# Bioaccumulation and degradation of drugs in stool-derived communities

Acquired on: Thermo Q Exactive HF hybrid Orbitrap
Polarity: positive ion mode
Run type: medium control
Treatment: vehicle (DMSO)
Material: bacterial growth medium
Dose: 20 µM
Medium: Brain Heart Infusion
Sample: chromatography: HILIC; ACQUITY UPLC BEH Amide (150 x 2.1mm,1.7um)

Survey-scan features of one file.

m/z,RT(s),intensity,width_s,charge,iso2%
347.197,114,7.7e5,2,-,-
398.240,114,7.1e5,5,-,-
224.128,114,4.9e5,6,-,-
180.113,114,4.3e5,4,-,-
150.077,114,3.5e5,2,-,-
503.253,114,3.4e5,3,-,-
273.160,115,4.6e6,3,1,-
505.230,115,2.0e6,3,1,-
324.203,115,1.7e6,3,1,-
275.103,115,1.2e6,3,-,-
455.323,115,8.1e5,6,1,-
542.283,115,8.0e5,3,1,-
140.107,115,6.9e5,3,-,-
520.241,115,6.3e5,2,-,-
113.071,115,6.1e5,3,-,-
147.113,115,6.0e5,9,-,-
110.060,115,5.8e5,3,-,-
324.129,115,5.5e5,4,-,-
586.382,115,5.3e5,3,-,-
590.283,115,5.1e5,3,-,-
196.145,115,4.7e5,3,-,-
382.184,115,4.3e5,3,-,-
431.265,115,3.7e5,6,-,-
478.267,115,3.3e5,3,-,-
581.366,115,3.2e5,3,-,-
232.154,115,2.5e6,3,1,-
120.081,115,2.1e6,5,-,-
153.041,115,2.1e6,2,-,-
237.160,115,1.5e6,4,1,-
169.257,115,1.2e6,2,-,-
68.130,115,9.3e5,3,-,-
501.271,115,7.7e5,2,-,-
66.116,115,7.5e5,3,-,-
568.298,115,6.5e5,4,1,-
84.126,115,4.3e5,2,-,-
372.213,115,4.2e5,5,-,-
370.070,115,4.1e5,5,-,-
365.182,116,3.8e6,3,1,-
128.107,116,2.0e6,3,-,-
507.282,116,1.9e6,3,1,-
206.085,116,1.9e6,3,1,-
134.071,116,1.8e6,3,-,-
287.171,116,1.1e6,3,-,-
324.064,116,1.1e6,5,-,-
133.072,116,1.0e6,3,-,-
399.224,116,7.1e5,8,-,-
266.186,116,6.8e5,4,-,-
511.149,116,6.4e5,3,-,-
211.108,116,6.3e5,5,-,-
275.139,116,6.0e5,4,-,-
312.130,116,5.5e5,3,-,-
188.139,116,5.1e5,3,-,-
270.189,116,5.1e5,6,-,-
141.066,116,5.0e5,7,-,-
225.160,116,4.6e5,7,-,-
239.150,116,4.5e5,5,-,-
449.201,116,4.4e5,3,-,-
230.115,116,4.2e5,4,-,-
354.166,116,4.0e5,5,-,-
337.223,116,3.8e5,4,-,-
103.055,116,3.8e5,4,-,-
358.197,116,3.6e5,12,-,-
91.055,116,3.4e5,7,-,-
152.082,116,3.4e5,5,-,-
234.134,116,3.3e5,4,-,-
138.091,116,4.1e6,3,1,-
222.171,116,3.6e6,3,1,-
190.107,116,1.9e6,7,1,14
205.064,116,1.7e6,3,-,-
427.219,116,1.7e6,4,1,-
479.262,116,1.4e6,3,-,-
479.212,116,1.1e6,4,1,-
270.145,116,1.0e6,4,-,-
366.202,116,9.1e5,2,-,-
203.049,116,8.4e5,4,-,-
329.043,116,7.8e5,5,-,-
62.787,116,7.4e5,3,-,-
274.176,116,5.7e5,4,-,-
406.197,116,4.6e5,3,-,-
322.187,116,4.2e5,2,-,-
216.123,116,4.1e5,3,-,-
118.123,116,4.0e5,12,-,-
554.213,116,3.5e5,2,-,-
265.118,116,3.5e5,6,-,-
251.100,116,3.3e5,3,-,-
473.276,117,3.8e6,3,1,-
544.240,117,2.4e6,3,1,-
74.071,117,1.6e6,2,-,-
231.134,117,1.0e6,7,-,-
223.144,117,7.2e5,3,-,-
115.087,117,6.3e5,4,-,-
146.129,117,5.8e5,3,-,-
573.303,117,5.4e5,2,-,-
588.376,117,4.5e5,3,-,-
701.387,117,4.3e5,3,-,-
259.144,117,3.9e5,5,-,-
125.071,117,3.9e6,4,1,-
303.170,117,2.1e6,6,1,-
264.134,117,1.9e6,4,1,-
242.186,117,1.4e6,2,-,-
221.103,117,1.4e6,3,-,-
392.255,117,1.4e6,3,1,-
604.334,117,9.3e5,3,1,-
295.129,117,9.2e5,3,-,-
194.129,117,8.2e5,3,-,-
574.286,117,4.4e5,3,-,-
228.134,117,4.3e5,5,-,-
339.166,117,4.2e5,7,-,-
641.329,117,3.7e5,4,-,-
631.250,117,3.6e5,2,-,-
342.181,117,3.5e5,5,-,-
338.182,117,3.3e5,5,-,-
374.182,117,3.2e5,2,-,-
203.103,117,2.6e6,4,1,-
262.098,117,1.8e6,2,-,-
475.293,117,1.3e6,4,1,-
151.087,117,9.7e5,3,-,-
239.139,117,9.3e5,3,-,-
60.058,117,7.8e5,9,-,-
230.186,117,6.8e5,2,-,-
114.055,117,6.2e5,5,-,-
248.139,117,6.0e5,5,-,-
572.366,117,5.6e5,2,1,-
245.128,117,5.3e5,4,-,-
443.323,117,4.9e5,5,-,-
275.160,117,4.9e5,8,-,-
193.097,117,4.6e5,4,-,-
150.066,117,4.5e5,2,-,-
428.250,117,3.9e5,3,-,-
257.150,117,3.6e5,7,-,-
553.379,117,3.3e5,7,-,-
175.087,118,2.0e6,2,-,-
239.175,118,2.0e6,2,1,-
172.108,118,2.0e6,2,-,-
184.097,118,7.6e5,2,-,-
283.129,118,7.5e5,4,-,-
84.056,118,6.3e5,2,-,-
318.218,118,5.8e5,2,-,-
160.133,118,5.4e5,6,-,-
259.104,118,4.9e5,2,-,-
225.085,118,4.0e5,4,-,-
198.113,118,3.9e5,3,-,-
248.161,118,3.5e5,4,-,-
416.054,118,3.3e5,2,-,-
88.112,118,4.2e6,10,-,-
60.064,118,2.2e6,7,-,-
211.119,118,1.4e6,3,-,-
117.102,118,9.3e5,2,-,-
208.156,118,5.5e5,2,-,-
512.287,118,4.8e5,2,-,-
390.176,118,4.6e5,3,-,-
434.277,118,3.8e5,2,-,-
402.307,119,1.7e6,3,1,-
109.076,119,1.6e6,3,-,-
313.155,119,1.4e6,4,1,-
147.055,119,9.0e5,2,-,-
298.115,119,8.8e5,4,-,-
138.103,119,7.7e5,3,-,-
177.139,119,5.4e5,3,-,-
246.134,119,5.1e5,5,-,-
75.069,119,4.4e5,2,-,-
285.135,119,4.1e6,2,1,-
169.097,119,3.4e6,3,1,-
127.073,119,2.8e6,2,-,-
200.092,119,1.9e6,3,1,-
303.134,119,1.3e6,2,1,-
299.197,119,1.1e6,3,-,-
221.092,119,8.2e5,5,-,-
280.996,119,5.4e5,4,-,-
213.160,119,5.0e5,7,-,-
309.203,119,3.6e5,2,-,-
286.155,119,3.6e5,2,-,-
131.095,119,2.9e6,2,-,-
351.075,119,8.7e5,2,-,-
473.345,119,8.6e5,2,-,-
366.237,119,4.2e5,4,-,-
137.141,119,3.7e5,2,-,-
172.072,119,3.7e5,2,-,-
223.155,119,3.7e5,2,-,-
63.038,119,3.5e5,2,-,-
746.420,120,4.1e6,2,1,13
252.147,120,3.0e6,2,-,-
62.787,120,2.7e6,2,-,-
441.307,120,2.1e6,4,1,-
62.788,120,2.0e6,2,-,-
594.397,120,1.7e6,2,1,-
169.061,120,1.6e6,3,-,-
186.087,120,1.4e6,3,-,-
100.051,120,1.1e6,2,-,-
99.056,120,8.5e5,2,-,-
110.072,120,8.0e5,3,-,-
273.132,120,6.6e5,2,-,-
128.071,120,5.8e5,15,-,-
81.045,120,4.8e5,2,-,-
839.521,120,4.5e5,2,-,-
148.108,120,3.9e5,5,-,-
219.124,120,3.6e5,3,-,-
250.039,120,3.5e5,2,-,-
189.102,120,3.5e5,2,-,-
329.005,120,3.4e5,15,-,-
264.171,120,2.7e6,3,1,-
370.208,120,1.9e6,2,1,-
518.259,120,1.9e6,2,1,-
552.376,120,1.3e6,6,-,-
333.181,120,1.2e6,2,-,-
625.367,120,1.1e6,2,1,-
273.160,120,1.1e6,2,-,-
215.048,120,9.8e5,5,-,-
212.147,120,9.6e5,4,-,-
241.155,120,8.9e5,3,-,-
252.169,120,8.6e5,2,-,-
271.144,120,6.5e5,2,-,-
362.211,120,6.1e5,3,-,-
144.102,120,5.9e5,11,-,-
541.335,120,5.7e5,3,-,-
215.102,120,5.1e5,4,-,-
199.119,120,4.8e5,2,-,-
390.223,120,4.7e5,4,-,-
291.116,120,4.2e5,2,-,-
282.134,120,3.2e5,3,-,-
247.119,121,1.6e6,2,-,-
362.193,121,1.4e6,3,-,-
196.097,121,1.2e6,2,-,-
671.413,121,8.7e5,2,1,-
588.433,121,7.1e5,2,-,-
120.066,121,7.1e5,11,-,-
550.196,121,6.8e5,2,-,-
429.307,121,6.4e5,4,-,-
572.345,121,6.2e5,2,-,-
871.493,121,5.3e5,3,-,-
134.118,121,5.3e5,3,-,-
198.160,121,5.0e5,3,-,-
124.067,121,4.6e5,3,-,-
285.124,121,4.4e5,3,-,-
148.060,121,3.7e5,8,-,-
837.508,121,3.6e5,2,-,-
102.128,121,4.2e6,12,-,-
740.456,121,3.7e6,2,1,-
200.103,121,3.1e6,2,1,-
239.139,121,1.3e6,3,-,-
627.317,121,1.2e6,2,1,-
554.330,121,9.7e5,4,-,-
310.187,121,7.4e5,2,-,-
534.233,121,7.1e5,3,-,-
116.107,121,6.8e5,3,-,-
607.320,121,6.2e5,2,-,-
217.130,121,6.0e5,2,-,-
207.113,121,5.9e5,4,-,-
221.128,121,5.2e5,4,-,-
196.108,121,4.2e5,4,-,-
223.094,121,4.0e6,2,-,-
419.215,121,2.8e6,2,1,-
163.123,121,1.1e6,3,-,-
328.166,121,9.0e5,3,1,-
366.225,121,6.3e5,2,-,-
152.071,121,4.6e5,3,-,-
165.113,121,4.5e5,3,-,-
453.282,121,3.6e5,2,-,-
283.165,121,3.4e5,5,-,-
489.365,122,3.4e6,3,1,-
216.098,122,2.7e6,3,-,-
61.296,122,1.5e6,3,-,-
61.297,122,1.1e6,3,-,-
584.321,122,8.3e5,2,-,-
561.313,122,7.5e5,3,-,-
267.169,122,6.4e5,3,-,-
113.048,122,5.5e5,3,-,-
199.071,122,4.1e5,5,-,-
86.097,122,4.5e6,15,1,-
197.128,122,4.5e6,3,1,-
303.239,122,2.4e6,3,1,-
374.171,122,1.1e6,4,-,-
246.183,122,9.4e5,3,-,-
531.329,122,8.5e5,2,-,-
287.142,122,6.8e5,6,-,-
345.111,122,6.4e5,3,-,-
491.287,122,5.9e5,5,1,-
692.398,122,5.3e5,3,-,-
408.249,122,4.9e5,5,-,-
240.102,122,4.8e5,3,-,-
259.129,122,4.6e5,3,-,-
137.071,122,4.3e5,3,-,-
717.455,122,4.1e5,2,-,-
301.155,122,3.3e5,3,-,-
318.181,123,3.1e6,2,-,-
228.171,123,1.5e6,3,-,-
540.376,123,9.3e5,3,1,-
166.134,123,7.6e5,4,-,-
327.239,123,7.5e5,2,-,-
332.208,123,7.0e5,2,-,-
644.413,123,6.5e5,3,1,-
417.250,123,5.5e5,3,-,-
355.187,123,4.4e5,5,-,-
308.196,123,4.1e5,2,-,-
249.160,123,3.9e5,5,-,-
251.114,123,3.9e5,2,-,-
434.277,123,3.3e5,4,-,-
228.123,123,3.3e5,3,-,-
378.239,123,3.5e6,3,1,-
452.251,123,1.9e6,5,1,-
318.138,123,1.3e6,6,-,-
496.324,123,1.1e6,3,1,-
401.276,123,1.1e6,3,1,-
303.134,123,8.1e5,3,-,-
348.156,123,7.6e5,3,-,-
233.059,123,6.2e5,4,-,-
126.077,123,5.9e5,2,-,-
523.360,123,5.1e5,2,-,-
385.208,123,4.3e5,11,-,-
208.108,123,3.4e5,2,-,-
98.830,123,3.4e5,4,-,-
241.101,123,3.3e5,5,-,-
498.329,124,2.2e6,3,1,-
131.118,124,2.0e6,4,-,-
249.090,124,1.7e6,3,-,-
232.118,124,1.3e6,3,-,-
445.245,124,1.2e6,4,2,-
101.071,124,6.7e5,8,-,-
435.260,124,5.6e5,3,-,-
225.160,124,4.3e5,2,-,-
194.092,124,4.3e6,3,1,-
211.144,124,2.5e6,3,-,-
268.129,124,2.1e6,3,-,-
213.123,124,1.2e6,4,-,-
176.092,124,9.1e5,7,-,-
158.081,124,7.2e5,5,-,-
392.182,124,6.0e5,3,-,-
324.146,124,5.4e5,2,-,-
228.098,124,5.4e5,3,-,-
678.418,124,4.7e5,3,-,-
301.248,124,4.3e5,2,-,-
240.123,124,3.8e5,3,-,-
140.071,124,2.6e6,3,-,-
192.087,124,1.5e6,3,-,-
155.118,124,1.2e6,3,-,-
151.087,124,1.0e6,3,-,-
359.208,124,6.5e5,2,-,-
243.080,124,4.2e5,3,-,-
684.371,124,3.6e5,3,-,-
171.113,125,3.4e6,2,1,-
113.071,125,1.8e6,3,-,-
210.113,125,1.8e6,3,-,-
174.124,125,1.4e6,3,-,-
282.192,125,1.4e6,2,-,-
239.085,125,1.2e6,3,-,-
238.119,125,1.1e6,2,-,-
106.087,125,8.8e5,2,-,-
532.313,125,7.3e5,2,-,-
154.109,125,5.6e5,2,-,-
172.108,125,5.1e5,3,-,-
273.144,125,4.7e5,3,-,-
157.097,125,4.5e5,4,-,-
150.066,125,4.4e5,2,-,-
174.112,125,4.1e5,3,-,-
126.091,125,3.4e5,3,-,-
149.107,125,3.3e5,4,-,-
411.224,125,3.3e5,8,-,-
314.092,125,4.0e6,2,1,-
273.127,125,3.0e6,2,-,-
377.146,125,2.4e6,2,1,-
319.165,125,1.4e6,3,-,-
172.097,125,1.2e6,2,-,-
143.118,125,9.3e5,2,-,-
270.218,125,9.2e5,2,-,-
415.291,125,8.9e5,4,1,-
414.224,125,8.5e5,3,-,-
150.058,125,6.4e5,19,-,-
708.429,125,5.2e5,2,1,-
388.292,126,2.1e6,3,1,-
252.182,126,1.3e6,2,-,-
176.128,126,1.2e6,2,-,-
337.224,126,8.3e5,2,-,-
447.260,126,7.0e5,7,-,-
147.076,126,7.0e5,2,-,-
251.139,126,5.7e5,3,-,-
459.263,126,4.7e5,3,-,-
400.292,126,4.1e5,8,-,-
244.129,126,4.0e5,2,-,-
215.086,126,3.6e5,4,-,-
742.450,126,3.5e5,2,-,-
241.155,126,4.6e6,2,1,-
132.113,126,3.9e6,2,-,-
485.345,126,3.8e6,3,1,-
199.144,126,1.2e6,5,-,-
159.113,126,1.1e6,3,-,-
215.139,126,9.2e5,3,-,-
107.071,126,8.0e5,28,-,-
301.223,126,6.1e5,2,-,-
218.139,126,6.0e5,2,-,-
226.155,126,5.3e5,3,-,-
280.166,126,5.2e5,4,-,-
154.098,126,4.9e5,3,-,-
102.055,126,4.0e5,10,-,-
205.097,126,3.6e5,4,-,-
269.088,127,3.8e6,3,1,-
231.116,127,2.6e6,8,-,-
564.351,127,2.2e6,2,1,-
234.112,127,1.3e6,2,-,-
576.351,127,1.1e6,2,-,-
739.413,127,1.1e6,2,-,-
